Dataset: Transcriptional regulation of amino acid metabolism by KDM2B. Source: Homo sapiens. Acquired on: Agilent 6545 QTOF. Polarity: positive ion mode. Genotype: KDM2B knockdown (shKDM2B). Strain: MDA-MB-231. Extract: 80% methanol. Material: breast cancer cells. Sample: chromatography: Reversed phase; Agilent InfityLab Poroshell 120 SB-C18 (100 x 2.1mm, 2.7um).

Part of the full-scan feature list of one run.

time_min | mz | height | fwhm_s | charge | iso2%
13.67 | 255.242 | 8.6e5 | 12 | - | -
13.67 | 239.200 | 3.6e5 | 8 | - | -
13.67 | 256.238 | 1.9e5 | 5 | - | -
13.67 | 427.246 | 1.6e5 | 4 | - | -
13.68 | 258.206 | 9.3e5 | 5 | 1 | -
13.68 | 300.325 | 8.0e5 | 5 | 1 | -
13.68 | 240.195 | 3.4e5 | 4 | - | -
13.68 | 294.919 | 2.1e5 | 6 | - | -
13.68 | 349.106 | 2.1e5 | 4 | 1 | -
13.69 | 821.534 | 4.1e5 | 4 | 1 | 14
13.69 | 214.089 | 3.9e5 | 53 | - | -
13.69 | 342.190 | 2.9e5 | 6 | - | -
13.72 | 248.185 | 2.1e5 | 8 | - | -
13.72 | 245.174 | 1.9e5 | 3 | - | -
13.73 | 191.142 | 1.2e6 | 5 | 1 | -
13.73 | 231.158 | 1.8e5 | 6 | - | -
13.74 | 312.216 | 8.0e5 | 5 | 1 | -
13.74 | 201.127 | 4.9e5 | 5 | - | -
13.74 | 340.247 | 1.9e5 | 5 | - | -
13.75 | 334.221 | 9.6e5 | 4 | 1 | -
13.75 | 317.195 | 5.8e5 | 5 | - | -
13.75 | 214.180 | 4.1e5 | 3 | - | -
13.75 | 331.211 | 1.6e5 | 3 | - | -
13.76 | 173.028 | 3.1e5 | 14 | - | -
13.76 | 272.257 | 2.5e5 | 6 | - | -
13.76 | 233.174 | 1.9e5 | 5 | - | -
13.77 | 245.194 | 1.6e5 | 8 | - | -
13.79 | 101.096 | 2.5e5 | 28 | - | -
13.79 | 89.116 | 2.4e5 | 22 | - | -
13.80 | 528.667 | 9.3e5 | 6 | 3 | -
13.80 | 792.495 | 9.3e5 | 6 | 2 | -
13.81 | 785.490 | 9.2e5 | 6 | 2 | -
13.82 | 254.174 | 1.1e6 | 4 | - | -
13.82 | 193.122 | 4.2e5 | 6 | - | -
13.82 | 523.995 | 4.0e5 | 6 | 3 | -
13.82 | 107.049 | 3.0e5 | 6 | - | -
13.82 | 123.080 | 3.0e5 | 194 | - | -
13.82 | 537.217 | 2.5e5 | 6 | 1 | -
13.82 | 221.117 | 2.2e5 | 5 | - | -
13.83 | 352.080 | 3.4e5 | 5 | 1 | -
